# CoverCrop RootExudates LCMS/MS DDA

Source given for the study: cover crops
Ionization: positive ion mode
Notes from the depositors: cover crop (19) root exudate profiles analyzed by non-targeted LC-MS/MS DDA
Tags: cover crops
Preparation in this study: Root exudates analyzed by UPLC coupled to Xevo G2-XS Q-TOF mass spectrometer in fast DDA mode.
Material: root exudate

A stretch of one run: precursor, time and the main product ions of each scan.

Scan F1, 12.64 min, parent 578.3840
182.130 418
223.098 347
260.915 377
267.992 459
327.345 652
336.071 367
355.067 377
355.080 408
356.091 540
357.735 999
358.271 469
415.266 428
520.400 367
578.392 632

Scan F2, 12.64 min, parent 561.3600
273.208 107
277.160 55
280.965 57
358.067 79
416.130 95
436.278 51
440.990 77
470.412 53
483.440 204
510.884 51
521.377 117
542.699 55
543.031 170
561.361 999

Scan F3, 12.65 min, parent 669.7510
59.052 116
133.088 111
273.260 87
278.178 82
310.290 79
386.254 138
606.184 98
611.730 87
641.428 999
641.457 234
641.936 644
642.436 349
650.079 153
650.442 95

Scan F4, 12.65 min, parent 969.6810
197.155 19
281.688 12
319.234 15
538.172 21
733.947 12
782.606 30
798.125 14
803.024 16
862.028 20
867.366 14
885.619 14
949.163 14
957.672 19
969.673 999

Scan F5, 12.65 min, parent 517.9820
95.089 259
176.159 322
182.152 999
182.162 525
203.069 306
217.193 612
221.095 338
253.157 251
255.145 322
281.046 534
477.145 259
478.336 377
498.209 424
517.979 636

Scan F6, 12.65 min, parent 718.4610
101.062 55
175.131 55
217.136 63
440.185 57
442.373 54
510.350 47
577.519 111
577.537 139
578.519 135
578.545 91
607.207 52
616.926 58
635.727 45
718.455 999

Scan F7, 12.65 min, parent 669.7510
107.096 161
207.130 113
223.161 125
423.258 98
500.372 119
562.842 131
577.831 125
579.959 294
627.430 101
628.565 146
641.435 999
641.936 470
642.429 191
642.449 178

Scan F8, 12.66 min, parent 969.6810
177.023 10
355.907 28
421.282 14
516.265 10
752.437 12
765.536 23
828.055 10
837.155 11
856.524 11
861.971 9
869.037 11
927.543 17
952.177 11
969.670 999

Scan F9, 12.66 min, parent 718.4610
103.083 40
113.067 49
165.136 26
204.156 38
291.218 38
463.255 30
465.062 37
477.502 36
520.323 28
577.515 73
578.529 31
634.161 26
700.442 33
718.468 999

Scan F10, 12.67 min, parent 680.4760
83.085 509
100.111 508
100.117 999
188.114 771
333.202 919
355.284 541
369.200 689
590.412 623
610.049 804
622.473 824
632.447 541
642.437 541
643.301 541
658.393 771

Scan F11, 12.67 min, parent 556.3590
71.092 375
238.264 662
255.112 337
257.017 562
279.213 487
295.171 350
372.205 312
379.748 575
412.294 325
457.434 300
465.106 412
498.384 862
515.268 999
521.450 575

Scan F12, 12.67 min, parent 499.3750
109.062 38
126.978 33
269.045 54
299.189 68
303.086 61
351.685 45
355.276 35
356.103 65
373.840 38
395.094 46
458.353 43
458.401 50
459.328 999
460.335 53

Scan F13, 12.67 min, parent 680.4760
100.115 211
302.051 108
393.006 84
393.184 99
453.986 123
525.358 180
622.488 247
622.516 168
633.408 93
640.305 84
640.379 90
648.547 123
657.400 120
680.471 999

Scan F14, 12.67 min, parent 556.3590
133.094 377
145.069 102
173.151 120
218.154 177
296.230 182
473.963 120
497.347 106
515.254 476
515.268 999
516.264 111
519.458 439
521.396 111
538.392 111
556.358 168

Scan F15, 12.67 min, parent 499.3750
64.981 33
125.100 108
163.153 37
167.117 40
240.240 82
265.064 55
359.146 37
399.136 37
441.323 46
448.794 48
453.736 35
459.297 53
459.327 999
459.381 51

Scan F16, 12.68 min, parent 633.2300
115.085 765
207.141 510
210.114 829
408.252 574
437.238 553
465.189 659
465.262 999
483.220 680
550.974 806
559.481 638
578.315 595
578.359 765
615.496 574
621.516 786

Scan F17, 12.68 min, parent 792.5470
71.095 716
103.077 578
157.097 452
157.121 653
159.139 452
186.128 502
259.172 452
481.326 552
503.324 464
540.877 439
709.070 515
719.465 980
724.453 590
792.535 999

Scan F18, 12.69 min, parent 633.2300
69.068 370
89.057 381
122.067 505
240.090 550
253.163 999
367.116 337
395.185 516
423.103 348
433.331 426
466.202 415
484.807 370
561.289 505
597.463 842
598.430 415

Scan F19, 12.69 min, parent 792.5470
233.178 243
244.168 250
255.165 364
369.231 278
506.380 735
611.364 271
646.388 221
730.327 207
758.512 200
759.495 214
759.524 200
774.067 214
774.447 442
792.545 999

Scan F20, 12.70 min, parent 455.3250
135.126 196
183.111 196
231.214 205
255.062 229
294.064 213
321.315 426
344.344 229
355.213 196
372.288 295
409.334 311
414.278 999
415.295 565
415.314 270
455.322 311

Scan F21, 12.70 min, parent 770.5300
186.127 331
395.166 305
499.325 322
537.305 349
555.399 427
591.491 723
694.437 427
727.450 976
728.497 470
736.486 331
736.982 349
737.010 915
737.489 662
770.520 999

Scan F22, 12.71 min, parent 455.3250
97.066 673
119.090 510
138.019 489
145.101 652
161.055 469
187.049 550
214.166 489
234.063 734
309.306 591
367.680 489
374.253 489
395.358 489
414.276 999
430.382 917

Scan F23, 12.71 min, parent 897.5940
155.113 18
174.129 24
415.170 14
544.000 34
619.387 22
633.402 16
639.447 29
699.451 27
798.501 24
858.990 14
863.031 22
863.553 19
869.250 37
897.590 999

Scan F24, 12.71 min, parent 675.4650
185.101 64
325.181 56
338.338 58
338.357 193
339.336 64
373.287 58
513.425 70
576.304 60
591.487 62
634.373 58
635.399 77
641.433 999
641.932 522
642.432 392

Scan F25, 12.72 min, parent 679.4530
89.062 22
100.110 27
164.028 30
165.164 23
177.036 30
260.171 52
303.237 21
443.955 21
461.305 43
635.511 20
644.665 24
649.931 20
655.089 25
679.459 999

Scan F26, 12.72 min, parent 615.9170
59.050 162
117.095 166
139.113 185
291.217 205
364.233 166
419.258 276
425.181 171
493.160 157
568.022 171
570.366 214
578.045 999
597.367 176
597.721 176
598.054 290

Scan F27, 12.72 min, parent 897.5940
89.065 12
133.085 14
389.201 16
474.282 13
515.267 20
635.712 21
646.878 13
685.936 13
749.009 17
765.617 17
798.040 17
812.148 21
825.556 17
897.597 999

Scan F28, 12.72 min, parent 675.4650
115.080 189
117.096 307
197.114 132
207.144 172
216.139 136
234.181 156
338.339 146
618.379 172
635.497 159
641.412 193
641.435 835
641.935 999
642.427 209
675.471 662

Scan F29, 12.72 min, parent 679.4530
100.114 852
100.119 757
158.102 666
263.085 361
307.046 722
310.998 361
397.335 375
503.838 375
535.745 472
579.206 375
595.647 388
612.410 999
633.479 430
661.372 597

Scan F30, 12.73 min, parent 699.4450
101.067 791
247.825 604
303.196 978
311.302 999
403.101 812
421.238 749
451.251 604
497.042 770
516.963 687
541.922 624
614.430 583
616.445 645
625.462 624
693.450 770

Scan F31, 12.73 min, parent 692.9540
131.074 478
202.119 796
406.374 405
420.240 724
452.327 405
528.337 579
551.518 927
563.060 463
575.440 449
589.863 463
657.285 724
670.105 753
671.382 999
676.426 449

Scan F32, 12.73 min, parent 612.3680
101.061 466
133.089 466
145.127 616
147.075 599
233.135 649
241.156 599
343.196 500
356.077 999
360.220 649
515.195 483
571.306 466
574.465 533
591.374 699
593.384 483

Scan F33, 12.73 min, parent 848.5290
117.103 42
291.229 66
399.826 64
441.293 51
547.585 35
647.178 90
677.450 38
706.494 35
766.008 43
775.449 37
806.189 52
832.594 48
843.481 38
848.520 999

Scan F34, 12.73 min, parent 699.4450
115.078 999
139.077 999
171.115 735
254.279 660
293.131 867
358.762 603
403.103 697
425.246 697
448.259 829
546.492 547
598.138 735
621.323 584
662.990 584
681.511 566

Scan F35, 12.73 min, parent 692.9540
101.059 487
117.093 623
233.174 675
277.172 436
294.278 581
425.188 418
481.371 444
553.332 342
568.671 418
575.397 999
614.360 538
628.200 470
679.106 342
690.867 333

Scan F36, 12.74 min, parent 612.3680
101.066 546
101.074 843
127.081 718
170.077 468
266.083 531
283.048 562
285.166 437
357.170 624
483.175 531
537.213 515
554.006 531
561.382 827
563.364 468
591.374 999

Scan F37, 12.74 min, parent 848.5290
58.971 12
83.055 34
124.082 15
281.057 12
299.801 20
473.855 15
546.398 13
621.431 31
642.445 13
644.405 12
673.668 20
752.556 41
827.587 26
848.530 999

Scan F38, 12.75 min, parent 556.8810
133.090 421
163.147 230
208.990 254
309.050 325
441.331 325
468.107 373
471.311 222
475.164 603
515.263 815
516.250 299
516.271 999
516.386 254
517.247 341
517.376 397

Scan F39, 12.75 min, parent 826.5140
265.173 12
292.070 12
353.744 14
359.308 14
365.237 13
374.740 24
458.290 13
469.766 13
683.455 18
742.323 12
797.014 24
797.509 17
805.048 19
826.514 999

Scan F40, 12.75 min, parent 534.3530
81.077 425
87.044 597
87.080 666
144.077 999
188.104 482
211.158 459
300.171 505
334.263 781
334.313 540
429.280 735
429.296 549
475.358 414
491.377 597
534.346 854

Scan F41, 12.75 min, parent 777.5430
103.078 472
151.089 618
160.150 472
175.133 490
185.116 654
194.121 727
249.169 599
251.185 999
254.162 835
255.178 854
622.440 672
754.512 744
760.536 490
768.492 563

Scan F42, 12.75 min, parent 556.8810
81.072 452
89.061 411
157.035 287
159.140 431
269.966 329
304.263 339
367.218 647
429.256 318
471.185 308
515.264 841
516.264 636
516.285 999
516.962 298
517.263 390

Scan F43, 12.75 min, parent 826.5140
151.087 35
285.697 36
304.922 14
353.220 22
390.305 26
571.250 16
745.431 13
766.710 14
797.047 19
798.021 31
798.375 15
799.941 25
810.305 20
826.516 999

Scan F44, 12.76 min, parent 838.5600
606.728 26
663.388 20
727.349 18
796.522 30
796.978 20
797.010 21
797.035 20
797.529 22
805.003 30
805.500 20
806.035 23
816.197 18
816.853 20
838.561 999

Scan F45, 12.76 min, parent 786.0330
144.075 154
221.049 119
230.149 162
397.299 273
506.358 187
540.436 133
611.989 119
646.869 169
736.492 162
752.486 999
752.980 318
753.002 336
753.494 129
786.024 489

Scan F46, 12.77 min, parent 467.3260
97.105 812
192.183 214
193.205 384
205.204 268
259.171 232
341.024 205
381.364 580
411.247 232
411.266 490
411.275 200
426.339 223
427.328 339
427.364 999
458.929 277

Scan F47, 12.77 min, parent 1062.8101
99.079 87
117.095 103
157.124 999
157.136 143
159.145 91
198.152 71
215.168 751
331.236 75
331.256 258
389.301 224
528.672 144
641.949 114
1020.937 180
1046.782 151

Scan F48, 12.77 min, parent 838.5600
125.132 20
175.130 30
263.187 19
349.194 23
365.105 20
434.984 23
586.120 19
604.087 59
658.152 23
693.452 21
796.450 42
797.558 23
809.557 22
838.551 999

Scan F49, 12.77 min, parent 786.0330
117.091 241
184.080 241
186.126 322
397.284 604
397.297 999
576.809 236
682.542 188
685.407 274
744.498 660
752.491 928
752.982 504
753.010 195
753.506 247
786.032 516

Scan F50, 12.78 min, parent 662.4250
115.089 745
117.093 457
127.114 779
336.342 779
362.896 761
386.743 491
495.279 491
523.480 863
551.912 761
560.168 728
563.186 626
607.407 745
620.407 559
640.100 999

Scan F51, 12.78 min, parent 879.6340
175.140 24
253.150 24
354.200 23
384.377 31
514.265 25
655.500 108
658.331 49
759.615 40
769.399 42
837.569 54
838.545 62
839.582 43
844.568 30
879.637 999

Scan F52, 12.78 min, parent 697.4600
161.122 409
197.141 409
277.201 508
302.202 540
380.985 622
388.026 720
427.726 442
440.210 589
465.353 999
520.318 573
523.054 639
524.471 475
634.232 442
638.534 475

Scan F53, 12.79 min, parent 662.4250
268.160 964
323.250 534
353.235 517
425.883 517
433.303 585
477.711 655
495.281 517
529.141 913
565.477 999
578.590 930
579.364 844
604.445 793
635.415 482
640.079 500

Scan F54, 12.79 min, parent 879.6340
115.073 20
193.109 19
271.166 56
318.948 20
533.214 25
597.100 19
626.233 29
693.478 20
695.352 58
719.497 21
749.747 24
802.569 19
868.789 23
879.642 999

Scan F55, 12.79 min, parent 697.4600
117.092 707
179.091 507
188.101 492
210.124 446
236.150 661
398.244 430
409.252 415
525.852 569
558.423 569
563.407 999
616.961 738
656.949 630
658.434 553
680.480 415

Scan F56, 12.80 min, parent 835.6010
97.069 36
101.063 24
117.084 22
147.110 25
221.097 21
243.154 25
258.159 23
326.379 33
677.458 24
736.055 27
794.524 22
795.052 24
795.549 23
835.613 999

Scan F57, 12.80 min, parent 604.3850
117.094 68
135.079 68
166.095 82
171.099 71
175.133 106
233.183 65
241.209 99
317.114 104
334.248 65
523.141 167
531.466 92
542.450 80
569.412 70
604.394 999

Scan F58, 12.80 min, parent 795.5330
195.007 19
413.260 17
505.276 18
521.406 14
545.856 16
554.348 23
605.702 14
752.979 35
753.442 47
753.499 19
766.550 15
767.490 16
780.575 17
795.541 999

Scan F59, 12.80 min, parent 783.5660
75.046 86
185.125 104
216.147 89
321.186 70
393.294 999
393.315 163
394.303 271
413.268 281
414.280 125
421.232 63
506.330 68
612.319 89
741.421 63
743.919 200

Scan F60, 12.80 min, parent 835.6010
118.056 15
157.116 39
173.114 20
200.126 16
237.029 28
253.146 18
310.201 28
387.240 35
447.321 26
513.846 18
686.421 20
730.483 18
815.842 17
835.613 999

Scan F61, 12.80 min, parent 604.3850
133.086 616
149.023 422
346.695 422
389.248 493
437.232 999
463.290 436
466.533 605
485.347 830
491.812 465
519.270 535
547.476 507
548.345 718
578.385 478
586.032 844

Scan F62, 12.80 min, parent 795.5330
87.049 20
144.938 15
185.127 24
418.449 26
431.289 14
515.269 14
646.942 14
692.486 25
707.777 13
730.482 14
736.475 15
752.983 57
767.004 16
795.543 999

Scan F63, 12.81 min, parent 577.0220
100.045 544
123.104 999
134.098 311
138.098 377
228.125 577
362.311 399
377.236 366
451.830 322
461.361 366
476.229 422
492.082 377
511.213 366
546.452 511
572.244 388

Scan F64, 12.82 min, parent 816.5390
101.067 13
146.103 21
217.185 11
420.812 14
432.156 10
482.330 12
565.323 13
596.393 10
618.171 25
619.072 10
687.468 24
690.595 15
708.966 11
816.544 999

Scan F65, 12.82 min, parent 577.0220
121.102 745
123.114 999
177.035 981
189.164 490
255.212 599
335.239 654
394.385 563
421.412 599
440.336 853
447.119 781
473.107 509
532.241 672
537.236 654
567.361 853

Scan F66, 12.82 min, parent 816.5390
80.114 11
117.962 7
252.149 7
310.700 10
313.201 8
419.304 7
516.265 15
526.613 8
686.464 13
687.427 9
730.965 10
780.190 16
781.302 8
816.547 999

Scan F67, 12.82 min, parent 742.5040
69.079 389
133.096 320
285.283 277
342.221 336
373.266 240
490.966 229
505.351 213
515.291 261
554.862 219
686.445 267
708.458 752
708.967 999
709.464 507
742.496 543

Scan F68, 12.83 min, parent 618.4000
100.117 426
117.090 382
133.083 494
136.098 415
166.093 617
175.136 415
188.103 673
333.191 505
420.257 595
464.308 370
520.310 471
554.783 561
573.369 752
600.379 999

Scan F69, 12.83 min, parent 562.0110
129.053 492
133.088 571
233.193 714
235.152 397
332.027 555
387.258 428
396.433 999
416.281 476
434.390 412
464.305 444
475.441 460
505.417 381
520.267 571
545.441 904

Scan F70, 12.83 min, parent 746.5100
161.105 15
264.168 14
367.141 15
432.401 15
628.415 20
658.938 20
659.406 17
675.461 27
679.088 19
687.446 22
714.465 18
723.461 54
734.434 15
746.514 999

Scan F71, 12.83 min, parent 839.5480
291.209 21
342.195 29
480.281 20
537.110 29
561.355 21
597.362 29
631.400 19
643.419 42
670.431 24
672.930 27
681.023 20
710.093 21
738.364 19
839.554 999

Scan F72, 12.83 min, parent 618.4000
89.065 999
119.097 377
131.074 225
133.087 820
144.073 410
166.089 476
177.112 271
188.101 443
213.159 304
341.339 265
459.194 304
489.345 318
571.350 404
575.402 225

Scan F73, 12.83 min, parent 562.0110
101.062 436
118.091 418
211.103 454
244.881 509
271.025 581
295.224 418
318.967 527
382.142 454
442.775 454
470.317 817
495.164 436
503.144 472
519.908 999
522.391 436

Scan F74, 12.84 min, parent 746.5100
100.116 36
117.093 29
192.946 37
195.003 69
283.235 33
516.478 36
545.278 39
545.359 71
647.418 43
673.433 34
687.947 41
715.438 28
727.811 80
746.514 999

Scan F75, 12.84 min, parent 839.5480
115.092 500
159.134 391
296.156 391
412.192 810
557.065 527
559.335 810
598.901 608
646.260 391
664.444 527
687.476 405
726.458 527
728.779 500
809.564 756
832.585 999

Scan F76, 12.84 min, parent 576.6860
102.073 471
116.058 622
131.072 509
160.013 490
293.131 792
303.123 754
422.317 490
432.318 490
449.266 490
478.314 471
536.062 641
542.427 528
558.009 622
566.940 999

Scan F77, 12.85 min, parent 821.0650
128.082 199
244.167 219
620.413 271
620.917 259
621.445 247
636.889 311
664.940 191
691.384 143
693.551 227
777.562 239
788.033 565
788.064 247
804.004 243
821.071 999

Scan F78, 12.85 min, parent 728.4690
73.033 42
246.047 27
400.071 35
403.118 36
469.831 30
527.473 29
607.143 42
622.412 37
635.096 61
642.437 91
685.935 69
686.455 30
694.448 42
728.478 999

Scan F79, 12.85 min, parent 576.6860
87.038 864
128.112 675
196.869 675
203.145 810
226.052 675
235.127 783
269.160 837
278.217 783
330.275 972
449.327 675
471.289 729
553.242 999
559.475 712
566.431 756

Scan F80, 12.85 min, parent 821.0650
133.085 108
158.126 205
175.118 232
177.120 116
186.123 209
294.211 232
339.215 112
381.242 112
620.389 147
621.395 159
787.536 178
803.708 112
806.147 116
821.075 999

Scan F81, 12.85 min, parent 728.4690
288.266 28
392.231 58
561.367 26
575.241 63
604.398 44
620.407 35
642.415 55
642.435 54
642.933 44
687.444 37
693.238 30
699.746 39
714.446 26
728.476 999

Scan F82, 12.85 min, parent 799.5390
193.115 232
266.190 296
273.195 999
345.215 399
458.189 519
619.733 280
640.550 280
641.434 415
642.425 887
643.317 264
651.457 288
695.443 272
749.964 423
777.532 336

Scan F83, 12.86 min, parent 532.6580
89.058 713
100.113 689
101.051 856
107.055 785
115.083 785
192.009 571
192.190 619
273.106 666
275.074 928
289.007 999
315.093 856
353.293 737
371.700 595
451.283 619

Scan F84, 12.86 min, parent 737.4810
231.171 890
233.180 630
357.215 586
393.201 500
413.306 543
416.381 630
459.277 999
535.335 608
641.269 564
642.429 521
672.593 673
678.696 608
693.445 521
719.485 608

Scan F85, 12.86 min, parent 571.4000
89.058 658
89.070 723
116.104 447
133.084 547
133.091 714
134.099 486
177.111 684
199.124 578
221.137 407
355.389 999
372.232 574
467.991 815
530.326 592
554.522 684

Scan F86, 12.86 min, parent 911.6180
210.161 19
311.296 18
489.268 19
489.930 23
494.257 31
536.272 23
536.459 27
620.910 34
664.422 20
783.329 23
848.503 27
900.234 22
903.899 19
911.627 999

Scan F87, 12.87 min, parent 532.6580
191.200 759
226.972 555
247.109 518
247.251 647
267.067 592
285.230 647
299.704 629
429.302 518
461.427 721
473.377 999
473.403 555
491.366 851
492.264 481
492.413 814

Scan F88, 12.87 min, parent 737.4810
117.090 27
118.093 16
233.182 29
447.292 16
483.289 32
515.146 32
564.449 19
578.369 20
610.403 25
666.471 42
678.495 18
720.183 17
731.807 65
737.483 999

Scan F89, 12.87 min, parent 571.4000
71.087 477
89.059 361
89.068 435
102.067 320
117.089 320
127.150 296
133.085 999
133.094 808
177.114 780
221.132 288
221.148 633
445.836 419
481.310 575
515.270 312

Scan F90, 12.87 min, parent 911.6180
215.133 17
255.108 21
508.275 27
620.416 14
621.399 16
664.437 17
664.946 17
671.490 18
737.489 15
743.345 19
853.511 16
882.599 16
901.622 19
911.616 999

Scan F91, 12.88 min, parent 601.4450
175.149 507
207.088 784
241.123 507
267.024 691
293.047 476
331.299 507
372.315 476
447.280 522
464.342 522
516.263 568
516.332 599
520.267 999
547.992 722
583.474 830
